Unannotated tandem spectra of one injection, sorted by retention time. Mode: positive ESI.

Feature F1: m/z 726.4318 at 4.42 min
-----
159.1003 Th / 59.3
180.0997 Th / 57.2
297.1599 Th / 38.5
303.1468 Th / 56.1
432.1922 Th / 43.8
439.1936 Th / 38.0
545.3516 Th / 100.0
546.3505 Th / 68.4
593.3232 Th / 36.9
595.3462 Th / 44.4
-----

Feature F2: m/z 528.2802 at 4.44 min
-----
118.0659 Th / 21.6
120.0805 Th / 25.1
127.1117 Th / 65.6
156.1380 Th / 51.0
164.0706 Th / 37.2
182.0815 Th / 18.6
184.1331 Th / 100.0
203.0811 Th / 26.1
221.0920 Th / 22.2
347.1942 Th / 25.3
-----

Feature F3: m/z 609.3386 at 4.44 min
-----
124.0757 Th / 6.5
164.0705 Th / 6.2
180.1020 Th / 100.0
181.1052 Th / 10.9
182.0805 Th / 8.1
221.0912 Th / 8.1
301.1545 Th / 7.2
303.1703 Th / 45.2
304.1740 Th / 12.5
482.2287 Th / 6.5
-----

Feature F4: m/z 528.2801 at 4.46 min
-----
120.0798 Th / 28.8
127.1117 Th / 94.2
156.1387 Th / 83.7
164.0721 Th / 51.8
177.1015 Th / 27.1
182.0835 Th / 26.9
184.1340 Th / 100.0
203.0821 Th / 32.9
221.0927 Th / 33.7
347.1961 Th / 29.8
-----

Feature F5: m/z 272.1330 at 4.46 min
-----
196.1102 Th / 14.6
197.0838 Th / 21.6
198.0893 Th / 59.8
199.0977 Th / 51.3
210.0907 Th / 16.7
211.0988 Th / 16.9
212.1059 Th / 100.0
213.1131 Th / 36.6
226.1216 Th / 19.4
257.1044 Th / 59.6
-----

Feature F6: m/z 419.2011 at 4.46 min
-----
147.0653 Th / 29.5
180.1005 Th / 37.1
188.0689 Th / 76.0
272.1284 Th / 19.6
273.1274 Th / 12.2
294.1077 Th / 100.0
295.1104 Th / 28.6
295.1400 Th / 14.3
296.1227 Th / 12.5
416.3448 Th / 17.1
-----

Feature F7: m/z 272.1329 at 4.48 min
-----
195.1039 Th / 10.8
196.0769 Th / 12.1
197.0819 Th / 22.5
198.0906 Th / 59.8
199.0984 Th / 42.0
210.0900 Th / 10.6
211.0984 Th / 14.9
212.1065 Th / 100.0
213.1129 Th / 27.6
257.1046 Th / 48.0
-----

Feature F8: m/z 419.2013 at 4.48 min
-----
148.0629 Th / 7.7
180.1008 Th / 14.2
188.0678 Th / 56.9
190.0815 Th / 7.3
193.0878 Th / 14.0
272.1249 Th / 33.9
294.1097 Th / 100.0
295.1138 Th / 39.6
328.0885 Th / 18.3
329.0916 Th / 7.9
-----

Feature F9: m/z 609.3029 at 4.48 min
-----
120.0808 Th / 85.0
146.0585 Th / 16.7
180.1018 Th / 82.0
180.1385 Th / 33.5
208.1354 Th / 27.7
221.0922 Th / 100.0
222.0939 Th / 12.8
303.1699 Th / 36.1
327.2095 Th / 8.7
428.2191 Th / 8.3
-----

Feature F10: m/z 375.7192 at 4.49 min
-----
72.0805 Th / 87.6
135.0678 Th / 22.5
136.0747 Th / 37.3
146.0598 Th / 59.4
159.0994 Th / 24.2
175.1180 Th / 57.5
201.0977 Th / 100.0
222.1861 Th / 57.2
305.1602 Th / 48.6
320.1736 Th / 61.0
-----

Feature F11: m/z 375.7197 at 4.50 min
-----
70.0650 Th / 25.9
72.0806 Th / 96.5
146.0599 Th / 52.1
151.1111 Th / 23.3
159.0997 Th / 25.7
175.1187 Th / 64.7
201.0981 Th / 100.0
222.1859 Th / 44.8
305.1611 Th / 40.9
320.1723 Th / 43.4
-----

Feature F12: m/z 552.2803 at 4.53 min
-----
118.0646 Th / 13.1
120.0804 Th / 16.0
164.0706 Th / 25.5
180.1383 Th / 100.0
181.1410 Th / 12.7
182.0808 Th / 14.9
203.0825 Th / 12.0
208.1335 Th / 44.9
221.0907 Th / 15.1
371.1969 Th / 14.9
-----

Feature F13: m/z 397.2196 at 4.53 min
-----
107.0487 Th / 34.5
150.0929 Th / 10.0
166.0860 Th / 12.9
168.1017 Th / 49.5
226.1236 Th / 7.3
229.1330 Th / 31.2
257.1033 Th / 11.9
272.1286 Th / 100.0
273.1306 Th / 30.8
289.1539 Th / 15.6
-----

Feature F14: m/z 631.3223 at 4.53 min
-----
146.0576 Th / 5.8
180.1014 Th / 17.3
202.0839 Th / 12.4
205.0733 Th / 7.2
303.1704 Th / 11.6
325.1507 Th / 15.5
327.1310 Th / 14.1
329.1476 Th / 100.0
330.1502 Th / 18.3
331.1529 Th / 6.7
-----

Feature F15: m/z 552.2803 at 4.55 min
-----
120.0809 Th / 19.2
164.0703 Th / 23.4
180.1380 Th / 100.0
181.1416 Th / 15.0
203.0812 Th / 15.1
208.1323 Th / 37.8
221.0930 Th / 14.3
299.1746 Th / 19.1
300.1836 Th / 34.1
371.1970 Th / 17.2
-----

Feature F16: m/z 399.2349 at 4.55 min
-----
107.0489 Th / 46.9
108.0518 Th / 4.6
108.0804 Th / 35.8
126.0906 Th / 7.3
150.0909 Th / 23.7
168.1019 Th / 100.0
169.1045 Th / 10.9
274.1446 Th / 12.2
275.1755 Th / 6.6
293.1852 Th / 7.6
-----

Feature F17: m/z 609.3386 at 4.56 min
-----
126.0920 Th / 2.2
164.0715 Th / 3.3
180.1014 Th / 100.0
181.1054 Th / 10.9
182.0785 Th / 3.6
221.0930 Th / 2.5
287.1389 Th / 3.2
303.1695 Th / 20.3
304.1711 Th / 5.1
484.2434 Th / 5.5
-----

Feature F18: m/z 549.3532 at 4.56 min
-----
164.0702 Th / 21.1
180.1383 Th / 91.4
203.0800 Th / 14.3
208.1329 Th / 25.3
299.1747 Th / 80.9
300.1827 Th / 100.0
301.1859 Th / 31.9
424.2594 Th / 24.9
425.2681 Th / 19.2
426.2714 Th / 14.5
-----

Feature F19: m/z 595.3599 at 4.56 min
-----
180.1025 Th / 16.5
181.1071 Th / 11.1
343.1658 Th / 28.8
344.1732 Th / 59.3
345.1784 Th / 55.5
468.2496 Th / 70.7
469.2556 Th / 28.8
470.2638 Th / 100.0
471.2670 Th / 34.7
593.3318 Th / 63.9
-----

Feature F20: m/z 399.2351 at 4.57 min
-----
107.0492 Th / 69.3
108.0517 Th / 7.0
108.0802 Th / 47.5
109.0852 Th / 5.2
150.0912 Th / 25.6
166.0849 Th / 8.4
168.1020 Th / 100.0
169.1062 Th / 8.1
272.1291 Th / 6.2
274.1431 Th / 7.9
-----

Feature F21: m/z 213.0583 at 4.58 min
-----
84.9605 Th / 8.6
115.0538 Th / 100.0
128.0624 Th / 38.9
129.0695 Th / 7.9
131.0486 Th / 8.3
139.0538 Th / 25.4
141.0702 Th / 73.3
157.0650 Th / 8.2
168.0570 Th / 19.3
184.0586 Th / 6.4
-----

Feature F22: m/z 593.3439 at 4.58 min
-----
299.1397 Th / 30.9
301.1543 Th / 32.3
343.1652 Th / 35.1
344.1786 Th / 51.9
345.1793 Th / 71.6
466.2352 Th / 89.2
467.2388 Th / 47.6
468.2451 Th / 60.0
470.2647 Th / 100.0
591.3143 Th / 49.6
-----

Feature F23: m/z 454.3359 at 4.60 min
-----
83.0602 Th / 9.9
110.0710 Th / 100.0
111.0539 Th / 9.7
111.0767 Th / 12.3
156.0774 Th / 49.4
180.1026 Th / 13.3
408.3220 Th / 24.8
409.3315 Th / 9.3
410.3328 Th / 8.0
452.3135 Th / 7.3
-----

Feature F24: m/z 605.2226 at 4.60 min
-----
166.0867 Th / 14.6
168.1017 Th / 2.8
180.1013 Th / 6.1
299.1423 Th / 5.4
301.1587 Th / 3.7
315.0486 Th / 21.1
316.0509 Th / 4.4
480.1288 Th / 100.0
481.1330 Th / 32.1
482.1357 Th / 6.2
-----

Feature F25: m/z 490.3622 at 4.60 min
-----
255.2104 Th / 22.6
273.2213 Th / 65.1
383.2925 Th / 21.2
412.3217 Th / 36.0
413.3235 Th / 16.3
430.3329 Th / 100.0
431.3367 Th / 33.9
472.3415 Th / 18.6
487.3568 Th / 13.0
488.3611 Th / 14.1
-----

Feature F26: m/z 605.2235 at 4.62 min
-----
166.0862 Th / 22.2
167.0891 Th / 2.5
180.1017 Th / 13.5
291.1693 Th / 5.7
303.1701 Th / 4.2
315.0506 Th / 22.1
316.0520 Th / 2.6
480.1290 Th / 100.0
481.1315 Th / 27.1
482.1330 Th / 6.3
-----

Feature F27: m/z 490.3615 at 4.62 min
-----
147.1172 Th / 16.6
161.1322 Th / 20.2
255.2090 Th / 21.1
273.2210 Th / 54.6
383.2971 Th / 32.6
412.3196 Th / 34.9
430.3318 Th / 100.0
431.3322 Th / 21.5
472.3334 Th / 22.5
490.3542 Th / 29.5
-----

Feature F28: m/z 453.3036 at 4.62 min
-----
110.0703 Th / 36.4
111.0544 Th / 65.9
112.0576 Th / 7.9
112.0876 Th / 9.1
156.0768 Th / 8.3
157.0597 Th / 100.0
158.0640 Th / 14.4
180.1052 Th / 15.0
408.3267 Th / 7.1
453.2974 Th / 64.6
-----

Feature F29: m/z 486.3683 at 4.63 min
-----
147.1177 Th / 7.8
161.1321 Th / 22.0
165.0905 Th / 7.7
255.2117 Th / 15.0
273.2215 Th / 65.7
383.2952 Th / 27.7
412.3221 Th / 29.4
430.3336 Th / 100.0
431.3380 Th / 19.5
472.3384 Th / 12.9
-----

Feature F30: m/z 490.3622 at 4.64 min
-----
121.0655 Th / 12.7
161.1322 Th / 24.0
255.2121 Th / 23.5
273.2208 Th / 53.9
383.2928 Th / 29.0
412.3210 Th / 27.7
413.3294 Th / 10.6
430.3308 Th / 100.0
431.3353 Th / 30.5
472.3416 Th / 12.6
-----

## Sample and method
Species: Homo sapiens
Mass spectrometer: maXis
Preparation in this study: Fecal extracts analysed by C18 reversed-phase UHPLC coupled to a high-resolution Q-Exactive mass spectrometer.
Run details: material: feces; clinical group: healthy
Data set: IBD Severity Part 2 Human Samples
